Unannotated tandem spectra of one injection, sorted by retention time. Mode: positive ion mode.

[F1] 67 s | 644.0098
{"mz": [644.010, 191.077, 304.888, 236.902, 204.959, 373.035, 242.929, 226.951, 237.061, 174.934, 351.043, 323.064, 258.891, 306.057],
 "intensity": [100, 26, 22, 18, 17, 16, 13, 13, 12, 11, 11, 10, 10, 9]}

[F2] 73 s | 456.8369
{"mz": [122.924, 236.908, 191.078, 238.901, 180.893, 124.920, 204.959, 223.025, 304.900, 158.965, 207.049, 212.848, 320.872, 253.046],
 "intensity": [100, 40, 23, 14, 13, 13, 10, 9, 8, 8, 8, 8, 7, 7]}

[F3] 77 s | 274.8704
{"mz": [122.924, 207.051, 191.072, 178.052, 124.916, 153.099, 130.088, 109.078, 238.120, 166.094],
 "intensity": [100, 29, 16, 12, 11, 7, 6, 6, 5, 5]}

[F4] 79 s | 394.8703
{"mz": [122.924, 191.078, 124.922, 231.985, 128.069, 242.928, 174.935, 190.915, 313.058, 311.141, 258.895, 348.084, 329.042, 348.829],
 "intensity": [100, 70, 33, 24, 13, 12, 12, 12, 11, 9, 9, 9, 9, 8]}

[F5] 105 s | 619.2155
{"mz": [292.102, 540.006, 274.091, 310.112, 477.989, 558.016, 455.987, 475.993, 393.970, 226.069, 293.104, 413.976, 415.972, 148.060],
 "intensity": [100, 57, 25, 25, 24, 18, 14, 14, 13, 12, 10, 9, 6, 6]}

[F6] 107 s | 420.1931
{"mz": [336.156, 348.156, 366.167, 337.159, 239.100, 225.124, 402.187, 349.155, 270.145, 211.109, 241.117, 367.169, 128.070, 130.088],
 "intensity": [100, 56, 32, 24, 20, 16, 14, 12, 12, 12, 12, 12, 11, 10]}

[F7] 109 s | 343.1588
{"mz": [127.086, 189.086, 211.073, 155.084, 110.072, 98.068, 152.055, 185.054, 286.132, 129.106, 189.146, 115.085, 296.041, 236.136],
 "intensity": [100, 25, 19, 19, 18, 15, 14, 13, 12, 11, 10, 8, 8, 8]}

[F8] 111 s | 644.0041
{"mz": [332.094, 333.098, 334.086, 644.002, 292.093, 314.084, 251.105, 253.129, 641.139, 246.034, 399.696, 448.132, 563.677, 216.136],
 "intensity": [100, 29, 12, 11, 9, 9, 6, 6, 6, 5, 5, 5, 5, 5]}

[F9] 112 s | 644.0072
{"mz": [332.095, 292.101, 333.096, 643.999, 294.053, 242.063, 152.032, 311.118, 371.185, 274.088, 314.077, 461.217, 313.051, 479.989],
 "intensity": [100, 27, 17, 12, 8, 7, 7, 6, 5, 5, 5, 4, 4, 4]}

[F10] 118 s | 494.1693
{"mz": [189.089, 203.066, 154.049, 171.075, 175.075, 278.092, 187.065, 260.087, 157.061, 199.068, 217.128, 190.083, 217.077, 411.160],
 "intensity": [100, 65, 43, 37, 32, 32, 29, 27, 20, 15, 14, 14, 14, 13]}

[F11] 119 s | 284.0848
{"mz": [176.081, 148.088, 177.064, 205.061, 181.097, 174.064, 192.077, 220.071, 204.077, 149.071, 194.092, 162.067, 209.093, 167.047],
 "intensity": [100, 71, 66, 48, 27, 23, 22, 21, 19, 17, 16, 16, 15, 13]}

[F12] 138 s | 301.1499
{"mz": [152.056, 155.083, 127.085, 244.128, 182.081, 143.029, 222.108, 226.110, 176.077, 133.032, 150.059, 284.111, 169.096, 104.049],
 "intensity": [100, 48, 36, 34, 33, 19, 12, 11, 10, 9, 9, 9, 9, 8]}

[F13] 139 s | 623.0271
{"mz": [623.033, 540.005, 558.015, 477.990, 475.993, 455.985, 393.969, 413.976, 415.973, 331.953, 541.009, 351.959, 289.941, 395.968],
 "intensity": [100, 73, 28, 27, 16, 14, 13, 11, 10, 8, 8, 6, 5, 4]}

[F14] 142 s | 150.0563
{"mz": [135.030, 110.034, 128.045, 134.062, 133.032, 102.059, 109.054, 122.062, 134.117, 124.073, 104.052, 107.038, 110.091],
 "intensity": [100, 51, 27, 19, 11, 5, 5, 4, 4, 4, 3, 3, 3]}

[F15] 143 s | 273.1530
{"mz": [141.102, 167.117, 234.124, 116.035, 195.116, 129.103, 269.160, 239.150, 238.155, 212.139, 157.062, 224.140, 248.135, 151.089],
 "intensity": [100, 39, 27, 20, 20, 13, 12, 11, 9, 8, 8, 8, 7, 7]}

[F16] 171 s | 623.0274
{"mz": [623.031, 540.004, 477.987, 558.016, 475.992, 393.968, 455.986, 413.976, 415.971, 331.953, 541.007, 351.958, 289.943, 457.982],
 "intensity": [100, 90, 36, 30, 23, 21, 17, 14, 13, 11, 11, 10, 7, 6]}

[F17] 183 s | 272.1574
{"mz": [211.109, 212.112, 183.112, 110.070, 270.154, 210.125, 194.091, 120.080, 258.975, 193.005, 193.098, 165.066, 151.002, 111.066],
 "intensity": [100, 19, 15, 14, 11, 8, 8, 7, 7, 6, 6, 5, 5, 5]}

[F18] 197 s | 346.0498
{"mz": [152.057, 215.135, 163.107, 153.045, 224.082, 129.102, 207.050, 153.068, 269.110, 250.074, 110.037, 169.129, 337.157, 128.073],
 "intensity": [100, 56, 15, 13, 12, 11, 9, 9, 8, 8, 8, 8, 8, 7]}

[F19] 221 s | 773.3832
{"mz": [773.392, 613.306, 182.079, 684.348, 667.332, 756.378, 542.269, 574.293, 596.289, 595.296, 614.306, 480.217, 543.267, 433.225],
 "intensity": [100, 31, 22, 19, 18, 13, 12, 12, 12, 11, 10, 10, 9, 9]}

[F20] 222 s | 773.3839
{"mz": [773.391, 613.302, 596.280, 756.353, 432.221, 614.310, 640.316, 684.336, 286.115, 579.253, 622.296, 369.189, 485.226, 355.199],
 "intensity": [100, 29, 24, 21, 19, 18, 18, 17, 15, 15, 14, 14, 11, 10]}

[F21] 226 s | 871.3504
{"mz": [773.385, 774.396, 684.346, 756.367, 574.287, 755.385, 189.088, 204.058, 316.088, 775.393, 165.053, 457.247, 542.273, 414.225],
 "intensity": [100, 44, 16, 14, 13, 11, 11, 10, 10, 10, 10, 10, 10, 9]}

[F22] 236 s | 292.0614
{"mz": [193.002, 164.033, 128.036, 156.981, 182.044, 174.992, 154.048, 211.014, 100.040, 126.046, 138.970, 130.050, 168.028, 153.058],
 "intensity": [100, 29, 28, 23, 23, 21, 20, 15, 14, 13, 13, 11, 11, 10]}

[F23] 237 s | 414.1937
{"mz": [189.087, 286.141, 209.129, 226.153, 155.080, 190.089, 114.051, 186.021, 290.119, 230.982, 210.128, 129.102, 162.024, 281.050],
 "intensity": [100, 74, 25, 23, 18, 13, 12, 12, 11, 11, 10, 10, 9, 9]}

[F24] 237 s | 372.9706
{"mz": [193.002, 174.992, 211.015, 138.972, 201.131, 156.980, 152.056, 155.114, 254.953, 194.136, 192.063, 272.972, 178.134, 110.976],
 "intensity": [100, 59, 53, 22, 18, 18, 13, 11, 10, 9, 9, 9, 9, 8]}

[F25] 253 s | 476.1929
{"mz": [187.107, 227.067, 244.091, 142.088, 393.066, 473.211, 215.098, 102.057, 179.082, 188.108, 354.169, 344.160, 145.063, 474.222],
 "intensity": [100, 28, 16, 13, 13, 12, 9, 9, 9, 7, 7, 6, 6, 6]}

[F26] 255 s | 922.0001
{"mz": [922.012, 430.864, 332.889, 528.056, 218.942, 393.676, 523.250, 528.853, 579.753, 393.150, 234.921, 350.901, 420.140, 789.969],
 "intensity": [100, 26, 19, 9, 8, 7, 6, 6, 6, 6, 6, 5, 5, 5]}

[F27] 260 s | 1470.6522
{"mz": [294.938, 392.912, 490.891, 196.960, 588.866, 686.845, 784.824, 882.786, 590.889, 1176.736, 492.901, 980.767, 398.188, 438.164],
 "intensity": [100, 86, 74, 55, 51, 31, 27, 14, 7, 6, 6, 4, 4, 4]}

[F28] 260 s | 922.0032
{"mz": [922.014, 430.862, 350.898, 332.876, 159.120, 387.191, 619.677, 448.878, 575.744, 432.160, 163.060, 387.702, 468.245, 385.174],
 "intensity": [100, 36, 20, 6, 5, 5, 4, 4, 4, 4, 4, 4, 3, 3]}

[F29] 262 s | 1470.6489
{"mz": [294.938, 392.914, 490.894, 588.870, 196.960, 686.841, 784.817, 980.783, 98.983, 882.792, 786.818, 394.915, 1078.734, 1176.731],
 "intensity": [100, 100, 93, 81, 61, 38, 16, 16, 8, 7, 7, 6, 5, 5]}

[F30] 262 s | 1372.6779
{"mz": [392.911, 294.937, 196.961, 490.892, 588.864, 686.849, 784.821, 882.790, 98.986, 982.772, 438.164, 394.922, 688.858, 99.013],
 "intensity": [100, 89, 84, 77, 47, 23, 13, 13, 7, 4, 4, 4, 3, 3]}

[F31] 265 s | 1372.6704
{"mz": [392.915, 294.939, 196.961, 490.890, 588.867, 686.843, 98.986, 784.820, 882.820, 491.896, 392.874, 394.916, 686.781, 132.105],
 "intensity": [100, 94, 76, 74, 48, 29, 12, 11, 5, 4, 4, 3, 3, 3]}

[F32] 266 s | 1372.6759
{"mz": [392.916, 294.937, 490.893, 196.961, 588.872, 686.846, 784.821, 882.803, 492.894, 296.940, 688.846, 98.986, 1176.733, 394.927],
 "intensity": [100, 81, 75, 74, 46, 14, 14, 8, 7, 5, 5, 4, 4, 3]}

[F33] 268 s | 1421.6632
{"mz": [196.962, 294.940, 392.914, 588.864, 686.849, 490.892, 784.818, 980.767, 882.811, 98.981, 590.866, 786.831, 491.123, 483.066],
 "intensity": [100, 75, 62, 34, 32, 30, 19, 11, 11, 9, 7, 3, 3, 3]}

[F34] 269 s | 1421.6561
{"mz": [294.938, 196.961, 392.913, 588.869, 490.891, 686.839, 784.815, 882.802, 98.986, 980.777, 641.768, 1274.688, 445.837, 786.833],
 "intensity": [100, 89, 62, 52, 50, 33, 13, 11, 8, 6, 4, 4, 4, 4]}

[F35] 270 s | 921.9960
{"mz": [922.008, 430.868, 350.893, 448.870, 338.896, 485.203, 332.937, 627.787, 196.962, 332.891, 218.936, 657.979, 430.772, 791.015],
 "intensity": [100, 31, 20, 10, 6, 5, 5, 5, 5, 5, 4, 4, 4, 4]}

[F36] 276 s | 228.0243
{"mz": [130.050, 131.070, 98.988, 129.059, 113.059, 193.013, 140.141, 183.095, 191.084, 98.099, 209.132, 100.079, 105.982],
 "intensity": [100, 39, 13, 9, 9, 6, 6, 5, 5, 5, 4, 4, 4]}

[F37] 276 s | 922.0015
{"mz": [922.010, 430.862, 350.895, 448.866, 528.846, 368.909, 790.009, 332.884, 528.761, 596.709, 432.288, 478.168, 531.955, 433.877],
 "intensity": [100, 40, 17, 15, 8, 7, 5, 5, 5, 5, 5, 5, 5, 4]}

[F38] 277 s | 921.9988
{"mz": [922.010, 430.858, 350.897, 448.865, 332.886, 531.921, 436.827, 237.181, 416.870, 236.924, 234.921, 385.394, 578.267, 529.737],
 "intensity": [100, 47, 33, 10, 9, 7, 6, 6, 6, 5, 5, 4, 4, 4]}

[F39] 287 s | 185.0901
{"mz": [185.092, 157.097, 114.055, 115.057, 123.091, 129.098, 167.084, 168.066, 140.074, 111.092],
 "intensity": [100, 26, 25, 17, 13, 8, 6, 6, 5, 5]}

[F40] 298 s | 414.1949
{"mz": [120.964, 171.075, 127.089, 149.056, 244.129, 141.101, 256.948, 226.116, 240.099, 268.123, 218.933, 171.109, 238.935, 186.083],
 "intensity": [100, 59, 27, 17, 16, 15, 12, 11, 10, 10, 10, 10, 9, 9]}

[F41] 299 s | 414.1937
{"mz": [120.966, 171.077, 244.129, 169.096, 318.892, 226.119, 256.947, 141.100, 155.079, 112.074, 149.059, 268.129, 218.934, 197.089],
 "intensity": [100, 31, 26, 20, 20, 18, 18, 16, 16, 14, 13, 12, 10, 9]}

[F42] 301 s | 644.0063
{"mz": [365.859, 347.854, 285.896, 366.871, 445.828, 644.007, 267.878, 367.867, 249.869, 563.293, 348.862, 366.842, 286.893, 255.145],
 "intensity": [100, 28, 24, 11, 10, 10, 9, 8, 7, 7, 7, 7, 6, 6]}

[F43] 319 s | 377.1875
{"mz": [341.170, 214.109, 342.181, 232.117, 215.133, 196.094, 243.093, 190.959, 297.142, 359.181, 265.079, 198.128, 213.123, 166.067],
 "intensity": [100, 30, 28, 21, 19, 14, 12, 11, 10, 10, 8, 8, 8, 7]}

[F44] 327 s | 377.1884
{"mz": [341.173, 214.106, 342.179, 196.096, 215.140, 232.115, 359.179, 297.148, 323.160, 149.053, 197.105, 148.069, 138.055, 167.111],
 "intensity": [100, 64, 36, 23, 19, 17, 9, 9, 8, 8, 8, 8, 7, 7]}

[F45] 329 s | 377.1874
{"mz": [341.173, 214.107, 196.095, 342.174, 232.119, 215.137, 297.145, 233.123, 152.069, 142.088, 359.175, 278.136, 213.124, 296.170],
 "intensity": [100, 37, 27, 22, 16, 14, 11, 8, 8, 7, 7, 5, 5, 5]}

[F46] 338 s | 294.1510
{"mz": [230.138, 258.137, 276.145, 161.068, 128.033, 183.027, 155.032, 130.048, 124.048, 110.071, 143.059, 231.137, 126.028, 99.045],
 "intensity": [100, 24, 21, 15, 13, 11, 11, 10, 9, 9, 8, 8, 8, 8]}

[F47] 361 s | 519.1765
{"mz": [298.084, 519.175, 208.054, 244.080, 447.153, 445.204, 209.091, 501.156, 152.053, 346.115, 418.144, 204.078, 434.217, 114.052],
 "intensity": [100, 88, 57, 35, 22, 14, 12, 12, 12, 10, 9, 9, 9, 8]}

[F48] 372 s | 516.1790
{"mz": [298.090, 208.059, 244.077, 226.066, 447.153, 445.213, 138.054, 350.076, 429.139, 332.059, 501.156, 113.022, 433.204, 299.091],
 "intensity": [100, 54, 38, 30, 27, 23, 16, 15, 14, 13, 13, 12, 10, 9]}

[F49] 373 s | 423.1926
{"mz": [230.137, 339.156, 212.129, 387.176, 164.108, 340.154, 216.084, 405.188, 196.130, 231.142, 321.145, 341.167, 96.046, 369.166],
 "intensity": [100, 96, 50, 45, 38, 23, 22, 20, 18, 16, 16, 14, 12, 12]}

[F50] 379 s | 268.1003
{"mz": [136.062, 137.066, 138.052, 200.026, 176.018, 140.002, 154.941, 194.033, 98.980, 158.016, 145.065, 119.034, 98.057, 125.062],
 "intensity": [100, 17, 12, 10, 7, 7, 6, 6, 6, 6, 5, 4, 4, 4]}

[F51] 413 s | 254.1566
{"mz": [195.113, 167.119, 125.069, 155.083, 168.125, 155.148, 254.156, 190.055, 135.051, 127.094, 177.059],
 "intensity": [100, 27, 15, 11, 11, 8, 6, 6, 5, 5, 4]}

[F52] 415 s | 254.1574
{"mz": [195.112, 167.118, 196.115, 254.161, 125.071, 98.061, 194.135, 122.098, 168.116, 193.100, 100.076, 127.086, 218.129, 184.997],
 "intensity": [100, 23, 14, 10, 10, 9, 8, 6, 4, 4, 4, 4, 4, 4]}

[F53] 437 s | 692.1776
{"mz": [166.086, 622.026, 120.080, 167.090, 623.023, 149.057, 164.921, 121.082, 497.746, 181.058, 166.152, 476.908, 130.046, 142.939],
 "intensity": [100, 32, 15, 13, 4, 4, 3, 3, 3, 3, 3, 3, 3, 3]}

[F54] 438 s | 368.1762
{"mz": [120.082, 166.082, 114.052, 240.061, 107.054, 149.059, 137.972, 159.973, 197.123, 154.084, 171.143, 189.954, 248.111, 152.102],
 "intensity": [100, 21, 17, 11, 11, 8, 8, 8, 8, 7, 7, 7, 7, 7]}

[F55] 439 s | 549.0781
{"mz": [188.068, 494.009, 189.071, 261.949, 167.098, 113.052, 332.153, 166.081, 509.217, 260.127, 386.007, 99.038, 278.090, 423.008],
 "intensity": [100, 16, 16, 8, 8, 7, 7, 6, 6, 6, 6, 5, 5, 5]}

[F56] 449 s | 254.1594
{"mz": [195.112, 167.118, 125.072, 254.163, 196.119, 194.127, 122.096, 109.038, 150.091, 99.065, 218.042, 193.095, 112.020, 130.074],
 "intensity": [100, 33, 15, 13, 11, 6, 4, 3, 3, 3, 3, 3, 3, 3]}

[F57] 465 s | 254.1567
{"mz": [195.114, 167.120, 169.132, 125.068, 196.115, 254.153, 197.121, 168.124, 239.154, 194.123, 98.065, 160.993, 212.121, 121.109],
 "intensity": [100, 22, 16, 13, 12, 12, 11, 11, 10, 9, 9, 7, 7, 6]}

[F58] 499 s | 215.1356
{"mz": [125.071, 173.105, 130.065, 174.105, 170.056, 198.102, 126.073, 195.074, 129.104, 158.086, 120.078, 116.078, 130.094, 153.062],
 "intensity": [100, 58, 25, 22, 19, 18, 16, 14, 13, 13, 12, 12, 10, 9]}

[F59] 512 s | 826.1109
{"mz": [622.029, 188.070, 623.031, 205.097, 189.075, 540.012, 146.059, 159.092, 624.034, 477.985],
 "intensity": [100, 34, 12, 9, 5, 2, 2, 2, 2, 1]}

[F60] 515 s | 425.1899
{"mz": [136.074, 389.170, 265.119, 214.104, 232.116, 264.120, 390.173, 120.081, 196.096, 243.133, 197.127, 213.124, 341.147, 263.138],
 "intensity": [100, 70, 24, 22, 20, 19, 17, 15, 14, 13, 13, 10, 9, 9]}

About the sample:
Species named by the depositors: Colostethus panamansis
Mass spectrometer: maXis
Sample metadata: extract: ethyl acetate; setting: ventral skin; medium: R2A broth
Dataset: 3D molecular cartography of the Panamanian rocket frog Colostethus panamansis (Dendrobatidae)
Keywords: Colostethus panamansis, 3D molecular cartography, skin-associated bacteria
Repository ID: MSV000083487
